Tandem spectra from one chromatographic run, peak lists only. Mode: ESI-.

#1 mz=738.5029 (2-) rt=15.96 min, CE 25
```text
110.948 [1.99]
114.692 [1.92]
114.809 [1.87]
152.995 [18.31]
193.722 [2.14]
211.168 [1.93]
228.404 [4.39]
247.054 [1.92]
247.087 [1.95]
255.234 [4.35]
279.233 [100.00]
280.235 [14.47]
281.248 [45.39]
281.831 [2.00]
282.251 [6.03]
299.989 [1.99]
303.234 [15.06]
305.249 [5.52]
307.264 [43.14]
308.268 [6.88]
309.279 [10.85]
415.226 [26.34]
416.229 [3.72]
417.243 [3.72]
443.258 [2.47]
501.571 [1.97]
738.505 [16.39]
1004.554 [2.22]
```

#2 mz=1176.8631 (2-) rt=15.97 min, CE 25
```text
110.947 [2.83]
119.295 [2.56]
152.995 [14.33]
253.216 [2.99]
255.233 [8.75]
266.226 [2.49]
279.233 [100.00]
280.236 [20.01]
281.248 [85.06]
282.253 [14.54]
307.262 [3.04]
415.225 [26.81]
416.228 [6.00]
417.239 [9.91]
418.243 [3.14]
594.878 [2.87]
712.489 [6.38]
712.990 [7.72]
724.993 [4.16]
725.496 [11.32]
725.998 [10.74]
726.500 [3.04]
1170.737 [3.16]
1171.756 [2.97]
1230.218 [2.41]
1333.872 [2.83]
```

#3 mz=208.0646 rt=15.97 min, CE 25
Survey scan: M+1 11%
```text
127.869 [1.27]
163.847 [1.25]
164.107 [1.55]
164.895 [1.63]
176.858 [3.34]
178.105 [1.17]
190.105 [1.12]
208.064 [100.00]
```

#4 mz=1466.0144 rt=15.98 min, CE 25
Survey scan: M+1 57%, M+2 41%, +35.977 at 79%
```text
78.958 [32.28]
100.908 [12.08]
152.995 [41.58]
231.183 [14.64]
279.233 [100.00]
281.247 [22.60]
295.264 [15.53]
328.930 [12.46]
415.225 [38.26]
433.234 [13.23]
596.075 [11.66]
697.472 [20.94]
711.496 [20.39]
1078.002 [14.50]
1466.003 [32.64]
```

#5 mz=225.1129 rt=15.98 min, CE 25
```text
81.033 [10.67]
99.925 [15.60]
119.105 [9.36]
153.127 [13.13]
163.112 [12.71]
164.895 [28.54]
180.947 [18.93]
181.086 [19.58]
181.123 [16.04]
181.159 [14.38]
192.889 [26.29]
207.102 [10.89]
225.113 [100.00]
```

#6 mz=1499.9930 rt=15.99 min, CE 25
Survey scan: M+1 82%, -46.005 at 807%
```text
85.974 [10.86]
120.946 [10.88]
133.007 [12.67]
152.995 [29.52]
279.233 [96.24]
281.247 [19.87]
301.226 [70.21]
415.226 [33.62]
444.820 [12.23]
700.574 [13.05]
715.539 [13.07]
855.448 [21.19]
881.474 [14.95]
883.490 [12.12]
1499.979 [100.00]
```

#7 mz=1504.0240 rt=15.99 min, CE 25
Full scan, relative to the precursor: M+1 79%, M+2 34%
```text
78.958 [24.46]
83.836 [10.31]
106.985 [11.05]
111.537 [10.35]
116.487 [9.91]
152.995 [43.14]
213.741 [10.08]
279.232 [100.00]
281.246 [10.49]
301.235 [28.83]
307.265 [51.22]
415.226 [31.03]
433.239 [20.24]
465.399 [11.21]
627.265 [10.50]
723.498 [47.29]
1504.032 [52.29]
```

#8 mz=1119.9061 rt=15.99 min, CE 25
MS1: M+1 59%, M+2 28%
```text
110.946 [6.26]
141.813 [6.07]
168.043 [15.89]
279.233 [36.23]
281.249 [9.11]
301.240 [12.30]
452.409 [5.70]
739.136 [7.18]
777.624 [16.41]
779.644 [53.66]
1059.884 [100.00]
```

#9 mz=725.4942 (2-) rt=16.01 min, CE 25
```text
78.958 [1.43]
152.995 [14.32]
255.231 [2.19]
256.060 [1.15]
269.261 [1.20]
279.233 [100.00]
280.236 [21.40]
281.248 [82.57]
281.284 [1.23]
282.252 [12.59]
283.264 [3.67]
301.231 [5.07]
307.265 [2.61]
415.226 [26.17]
415.290 [1.40]
416.229 [5.35]
417.241 [8.91]
418.245 [1.50]
481.005 [1.19]
593.373 [3.57]
593.876 [2.34]
594.382 [2.11]
594.881 [1.35]
725.492 [8.82]
753.511 [1.96]
1169.741 [2.67]
1170.738 [1.72]
1171.750 [1.70]
```

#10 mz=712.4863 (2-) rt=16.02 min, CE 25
```text
77.528 [6.15]
88.411 [6.05]
88.456 [6.34]
98.280 [7.88]
111.442 [6.16]
152.995 [13.01]
173.501 [6.38]
225.041 [7.57]
229.672 [8.32]
253.217 [14.53]
255.232 [33.06]
279.233 [100.00]
280.236 [13.84]
281.249 [75.29]
282.254 [7.79]
319.403 [7.10]
391.226 [10.33]
415.228 [18.14]
499.671 [7.79]
```

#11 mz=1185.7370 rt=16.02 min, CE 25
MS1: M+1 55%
```text
78.958 [29.79]
109.084 [12.94]
131.844 [13.04]
152.995 [100.00]
224.841 [13.15]
228.097 [13.81]
279.233 [78.56]
286.920 [13.64]
301.200 [19.62]
301.241 [33.03]
317.107 [13.26]
346.024 [13.13]
415.224 [31.32]
433.235 [61.72]
695.463 [31.27]
1185.745 [59.18]
```

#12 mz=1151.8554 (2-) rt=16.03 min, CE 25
```text
82.295 [21.46]
83.488 [21.20]
98.285 [24.98]
104.394 [18.38]
110.227 [17.32]
127.130 [18.81]
168.208 [21.13]
175.341 [21.47]
255.233 [31.52]
279.233 [87.50]
280.237 [25.22]
281.248 [100.00]
282.249 [30.40]
395.586 [20.61]
415.228 [27.22]
637.056 [29.57]
920.721 [25.66]
1498.552 [23.99]
```

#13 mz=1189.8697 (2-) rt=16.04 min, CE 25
```text
115.218 [5.57]
147.748 [6.48]
149.110 [7.67]
152.995 [16.38]
182.660 [6.04]
203.851 [5.76]
279.233 [100.00]
280.235 [23.65]
281.248 [66.46]
282.250 [12.18]
415.225 [23.79]
417.244 [14.36]
587.438 [6.88]
725.496 [8.11]
967.151 [8.42]
1038.861 [7.20]
```

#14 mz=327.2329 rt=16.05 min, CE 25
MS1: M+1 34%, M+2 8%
```text
75.008 [47.13]
84.992 [23.54]
87.099 [28.24]
249.184 [28.10]
256.965 [22.60]
283.243 [100.00]
```

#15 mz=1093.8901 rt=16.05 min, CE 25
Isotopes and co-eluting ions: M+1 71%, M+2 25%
```text
78.958 [8.00]
103.896 [7.04]
122.057 [6.83]
168.042 [12.11]
179.053 [7.56]
279.233 [32.37]
301.214 [8.58]
753.631 [50.34]
1033.867 [100.00]
```

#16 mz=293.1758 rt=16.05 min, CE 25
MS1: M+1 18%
```text
192.115 [1.70]
193.159 [17.47]
207.140 [2.28]
208.064 [4.81]
220.147 [18.15]
221.154 [66.80]
232.751 [1.54]
235.133 [1.84]
236.078 [2.06]
236.085 [1.88]
236.105 [100.00]
236.133 [1.71]
249.186 [12.50]
255.109 [1.51]
293.178 [58.84]
```

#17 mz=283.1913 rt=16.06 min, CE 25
```text
110.948 [10.41]
129.079 [8.53]
144.909 [8.02]
221.190 [19.03]
239.201 [11.23]
241.043 [8.51]
265.181 [27.78]
283.194 [100.00]
```

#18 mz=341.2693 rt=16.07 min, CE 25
```text
75.008 [100.00]
157.811 [16.14]
215.065 [16.85]
239.041 [39.36]
281.087 [40.38]
283.265 [38.87]
297.244 [52.78]
299.100 [27.61]
301.219 [18.10]
```

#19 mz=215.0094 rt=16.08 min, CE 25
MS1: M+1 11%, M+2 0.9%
```text
182.860 [0.72]
215.009 [100.00]
```

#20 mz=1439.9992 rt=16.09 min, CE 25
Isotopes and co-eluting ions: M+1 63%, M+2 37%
```text
152.995 [36.45]
269.248 [32.06]
279.233 [75.68]
281.250 [27.69]
301.221 [100.00]
415.224 [29.37]
493.754 [23.52]
702.890 [24.22]
786.023 [24.55]
1074.557 [26.51]
1155.833 [28.74]
```

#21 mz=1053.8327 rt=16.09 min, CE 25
```text
168.048 [12.76]
189.793 [12.12]
226.758 [14.27]
255.234 [30.86]
281.247 [18.35]
301.223 [51.90]
375.325 [26.39]
737.667 [16.15]
797.596 [72.80]
941.933 [15.17]
1053.839 [100.00]
```

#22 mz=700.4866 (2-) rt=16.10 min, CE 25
```text
98.272 [16.58]
98.948 [16.19]
151.522 [15.45]
152.995 [20.59]
226.731 [16.66]
230.545 [15.91]
255.233 [100.00]
279.233 [60.69]
281.248 [65.72]
301.230 [19.79]
338.957 [20.57]
380.207 [16.33]
391.228 [36.40]
555.859 [19.69]
614.269 [15.87]
649.828 [18.99]
721.923 [22.19]
```

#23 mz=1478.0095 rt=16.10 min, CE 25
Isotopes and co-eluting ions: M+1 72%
```text
78.958 [23.44]
96.968 [4.05]
152.995 [38.13]
156.927 [1.94]
279.233 [100.00]
280.236 [7.35]
281.248 [20.15]
283.264 [4.38]
305.249 [3.45]
307.264 [16.50]
309.280 [5.98]
415.226 [42.43]
416.229 [4.13]
417.241 [6.92]
433.236 [17.31]
443.257 [4.61]
695.469 [6.94]
696.474 [3.67]
697.483 [18.30]
723.499 [21.25]
724.494 [2.78]
725.514 [9.00]
753.521 [2.58]
833.477 [2.66]
859.494 [2.33]
1122.359 [2.02]
1202.732 [2.11]
1478.006 [38.57]
```

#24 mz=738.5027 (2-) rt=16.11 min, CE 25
```text
89.006 [5.72]
97.966 [5.55]
109.576 [5.45]
148.110 [6.33]
152.996 [12.24]
181.046 [7.25]
199.158 [6.04]
208.647 [6.20]
239.858 [5.42]
255.233 [17.60]
279.233 [100.00]
280.236 [15.54]
281.248 [41.31]
301.203 [12.14]
301.243 [13.21]
303.233 [60.35]
307.265 [36.60]
308.266 [7.90]
309.279 [7.62]
328.411 [6.59]
396.974 [5.26]
415.227 [26.83]
417.242 [7.14]
422.301 [6.82]
719.352 [7.44]
738.510 [30.79]
```

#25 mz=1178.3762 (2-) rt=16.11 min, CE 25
```text
92.809 [4.21]
122.848 [4.17]
129.994 [3.85]
144.911 [5.92]
152.996 [12.00]
158.407 [4.84]
228.645 [4.06]
255.233 [22.83]
279.233 [54.93]
280.237 [17.72]
281.248 [100.00]
282.252 [19.32]
301.216 [5.62]
307.265 [12.16]
391.030 [4.75]
391.226 [13.53]
415.226 [17.86]
416.227 [7.86]
417.242 [10.23]
481.559 [4.26]
665.320 [4.71]
713.495 [9.99]
713.997 [5.61]
714.493 [7.76]
726.501 [7.01]
931.893 [4.75]
1162.505 [5.10]
1171.761 [5.49]
```

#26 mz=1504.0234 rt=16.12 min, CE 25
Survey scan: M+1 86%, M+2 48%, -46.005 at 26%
```text
78.958 [31.45]
84.606 [21.19]
85.397 [25.22]
93.143 [24.93]
109.191 [21.78]
116.728 [20.59]
123.321 [22.05]
152.995 [48.32]
238.477 [22.56]
279.233 [100.00]
307.268 [36.18]
415.224 [41.31]
503.546 [30.64]
542.362 [23.93]
723.493 [65.72]
724.791 [29.96]
1284.373 [29.03]
1392.925 [31.25]
1504.001 [69.48]
```

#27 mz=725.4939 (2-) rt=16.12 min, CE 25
```text
77.550 [1.32]
86.697 [1.39]
98.279 [1.96]
98.738 [1.35]
126.231 [1.56]
141.352 [1.38]
152.995 [15.50]
228.064 [2.77]
255.233 [2.56]
279.204 [1.36]
279.233 [100.00]
280.236 [22.52]
281.248 [77.93]
282.252 [11.54]
283.265 [2.66]
301.223 [2.17]
307.266 [1.90]
387.046 [1.58]
415.226 [22.99]
416.228 [4.53]
417.241 [7.31]
593.366 [1.60]
594.374 [2.18]
725.496 [6.38]
778.249 [1.54]
1169.745 [3.86]
1274.501 [1.92]
1325.811 [1.78]
```

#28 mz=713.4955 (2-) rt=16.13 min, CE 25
```text
87.661 [4.13]
95.973 [2.45]
152.995 [18.84]
255.233 [45.24]
256.237 [9.22]
279.232 [53.37]
280.237 [13.29]
281.249 [100.00]
282.252 [21.92]
301.234 [9.93]
391.226 [10.27]
415.225 [11.68]
417.243 [10.16]
730.506 [3.18]
747.400 [2.90]
1370.090 [3.13]
```

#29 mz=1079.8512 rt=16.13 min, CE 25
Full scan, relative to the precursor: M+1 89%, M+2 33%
```text
108.862 [3.33]
119.983 [3.50]
139.003 [4.17]
190.796 [3.03]
255.232 [40.48]
279.232 [29.88]
301.207 [5.75]
360.805 [3.27]
375.327 [5.55]
386.793 [3.21]
403.358 [32.57]
469.451 [3.46]
499.379 [8.95]
523.636 [3.18]
561.378 [11.77]
755.624 [3.71]
795.575 [4.76]
817.618 [5.12]
823.610 [68.80]
1079.849 [100.00]
```

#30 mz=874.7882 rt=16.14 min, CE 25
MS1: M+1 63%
```text
177.860 [46.22]
203.959 [59.91]
230.198 [75.15]
281.251 [100.00]
295.757 [44.02]
751.270 [49.10]
```

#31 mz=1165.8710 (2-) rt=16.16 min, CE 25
```text
75.921 [4.10]
78.677 [5.03]
100.965 [4.56]
135.073 [5.01]
152.995 [13.60]
168.060 [5.96]
255.234 [42.41]
256.234 [6.46]
279.233 [51.17]
280.236 [12.02]
281.249 [100.00]
282.251 [19.48]
301.217 [18.64]
307.264 [7.37]
318.999 [5.43]
327.309 [4.61]
391.226 [13.06]
415.225 [19.53]
417.242 [12.12]
713.493 [13.95]
713.999 [14.04]
1780.856 [5.68]
1878.797 [5.40]
2304.806 [5.22]
```

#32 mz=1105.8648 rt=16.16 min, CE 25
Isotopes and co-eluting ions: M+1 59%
```text
98.115 [14.18]
144.909 [15.81]
279.232 [49.78]
281.248 [62.01]
401.121 [16.03]
403.358 [49.66]
434.203 [15.33]
500.664 [14.95]
823.606 [51.37]
825.631 [34.30]
1105.868 [100.00]
```

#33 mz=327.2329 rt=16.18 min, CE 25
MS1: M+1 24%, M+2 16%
```text
75.008 [20.73]
110.935 [17.63]
136.067 [14.98]
257.214 [14.29]
283.243 [57.67]
301.200 [28.03]
301.235 [40.89]
309.208 [14.98]
327.229 [100.00]
```

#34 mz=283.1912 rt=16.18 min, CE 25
```text
79.992 [7.73]
108.888 [7.75]
265.181 [21.54]
283.194 [100.00]
```

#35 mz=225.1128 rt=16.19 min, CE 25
```text
99.925 [22.30]
148.900 [13.27]
163.112 [12.51]
163.887 [20.17]
164.895 [27.37]
180.948 [23.80]
181.123 [23.36]
181.159 [11.63]
192.891 [16.91]
200.883 [10.47]
207.103 [18.86]
225.113 [100.00]
```

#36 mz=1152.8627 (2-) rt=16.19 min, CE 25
```text
98.279 [12.52]
152.995 [17.31]
176.510 [10.18]
213.459 [10.55]
235.858 [10.57]
255.233 [40.58]
279.234 [63.82]
280.236 [12.82]
281.249 [100.00]
282.251 [17.52]
378.217 [10.21]
391.225 [22.05]
415.221 [16.21]
771.784 [12.65]
1179.160 [11.53]
1399.719 [16.41]
```

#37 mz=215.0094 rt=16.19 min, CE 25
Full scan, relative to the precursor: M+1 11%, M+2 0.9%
```text
214.961 [0.53]
215.009 [100.00]
215.048 [0.60]
215.058 [0.95]
215.127 [1.24]
```

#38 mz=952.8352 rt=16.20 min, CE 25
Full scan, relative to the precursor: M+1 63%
```text
83.950 [5.43]
222.021 [5.73]
229.793 [7.32]
270.891 [5.45]
279.233 [100.00]
301.219 [6.45]
316.062 [5.88]
538.021 [5.99]
591.362 [5.91]
653.830 [5.80]
```

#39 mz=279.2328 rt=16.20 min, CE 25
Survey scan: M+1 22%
```text
184.884 [1.83]
279.233 [100.00]
```

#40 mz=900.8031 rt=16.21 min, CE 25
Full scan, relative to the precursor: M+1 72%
```text
79.968 [44.92]
99.066 [46.19]
116.888 [43.53]
162.207 [43.07]
248.001 [45.00]
279.232 [100.00]
```

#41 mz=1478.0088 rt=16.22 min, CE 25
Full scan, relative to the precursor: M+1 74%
```text
78.958 [24.44]
152.924 [3.70]
152.995 [37.96]
229.966 [4.81]
279.233 [100.00]
280.237 [12.22]
281.247 [25.59]
283.264 [4.75]
305.248 [4.19]
307.265 [18.26]
309.280 [5.05]
415.226 [43.55]
416.232 [4.31]
417.239 [4.63]
433.238 [12.76]
443.259 [4.45]
695.463 [7.56]
697.477 [17.03]
723.499 [13.42]
725.515 [9.08]
779.522 [4.37]
859.500 [4.17]
1478.002 [41.41]
```

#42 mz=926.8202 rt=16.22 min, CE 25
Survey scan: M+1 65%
```text
110.944 [19.08]
212.143 [18.32]
279.232 [100.00]
301.204 [51.56]
564.504 [18.86]
815.678 [20.62]
```

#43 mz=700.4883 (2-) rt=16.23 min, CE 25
```text
92.856 [9.30]
95.820 [10.18]
103.366 [9.64]
152.996 [17.29]
156.440 [10.55]
228.805 [9.36]
255.233 [100.00]
256.236 [16.83]
279.233 [71.97]
280.236 [12.42]
281.249 [90.53]
282.253 [14.81]
301.207 [15.76]
391.227 [27.00]
505.608 [10.52]
```

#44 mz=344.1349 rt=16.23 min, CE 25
```text
132.150 [22.06]
221.800 [21.48]
301.213 [100.00]
301.250 [39.33]
```

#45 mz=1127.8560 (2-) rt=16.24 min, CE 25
```text
87.648 [45.68]
87.654 [43.26]
111.967 [43.33]
211.531 [42.16]
231.306 [39.60]
255.233 [82.23]
279.233 [100.00]
281.249 [87.11]
301.237 [46.51]
474.706 [43.68]
2017.384 [49.90]
```

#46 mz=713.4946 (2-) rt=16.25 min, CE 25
```text
81.238 [3.16]
126.227 [3.78]
132.501 [2.78]
132.611 [3.20]
140.227 [3.53]
152.996 [14.04]
168.046 [3.09]
186.244 [3.08]
255.233 [46.04]
256.236 [6.73]
279.233 [60.79]
280.236 [8.42]
281.248 [100.00]
282.251 [11.14]
283.263 [3.39]
301.207 [9.11]
307.264 [4.28]
391.226 [13.26]
415.226 [11.00]
417.239 [7.51]
1145.767 [3.42]
```

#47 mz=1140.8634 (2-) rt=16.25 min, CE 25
```text
80.735 [11.63]
93.541 [11.27]
110.939 [15.19]
121.180 [11.66]
137.288 [11.46]
152.996 [13.57]
228.226 [25.93]
255.234 [54.44]
272.293 [10.64]
279.234 [59.67]
280.238 [13.35]
281.249 [100.00]
282.254 [22.69]
301.218 [18.65]
391.227 [26.81]
580.183 [11.59]
700.988 [13.96]
1931.444 [14.39]
2016.895 [14.77]
```

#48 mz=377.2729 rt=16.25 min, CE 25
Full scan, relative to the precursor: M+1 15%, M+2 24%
```text
89.946 [92.82]
141.251 [82.62]
144.901 [100.00]
152.157 [90.97]
```

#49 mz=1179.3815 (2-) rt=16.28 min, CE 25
```text
110.942 [16.22]
139.708 [14.17]
144.907 [23.51]
152.994 [19.25]
279.233 [100.00]
280.236 [26.20]
281.248 [64.45]
282.250 [24.85]
301.237 [36.57]
307.263 [50.78]
309.282 [27.71]
415.226 [22.62]
642.479 [16.66]
688.447 [16.25]
739.504 [24.21]
1194.978 [17.69]
1216.318 [18.64]
1475.405 [21.40]
```

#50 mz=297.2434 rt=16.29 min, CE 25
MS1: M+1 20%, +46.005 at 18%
```text
253.217 [3.16]
297.243 [100.00]
```

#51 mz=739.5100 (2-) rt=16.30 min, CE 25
```text
84.939 [7.98]
105.382 [7.34]
114.961 [7.48]
152.995 [20.72]
172.995 [7.55]
255.231 [11.19]
279.233 [100.00]
280.236 [20.45]
281.249 [53.42]
281.448 [9.94]
282.251 [9.75]
301.212 [26.03]
303.230 [18.23]
304.233 [10.29]
307.264 [38.62]
308.267 [11.08]
309.279 [26.22]
372.350 [7.79]
415.225 [21.14]
417.245 [11.25]
697.537 [8.45]
739.503 [19.84]
```

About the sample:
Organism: Mus musculus
Mass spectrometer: Thermo Q Exactive Plus Orbitrap
Treatment: 24 h fasting, no NAC
Material: liver
Method: negative mode, reversed phase C18
Genotype: wild type
This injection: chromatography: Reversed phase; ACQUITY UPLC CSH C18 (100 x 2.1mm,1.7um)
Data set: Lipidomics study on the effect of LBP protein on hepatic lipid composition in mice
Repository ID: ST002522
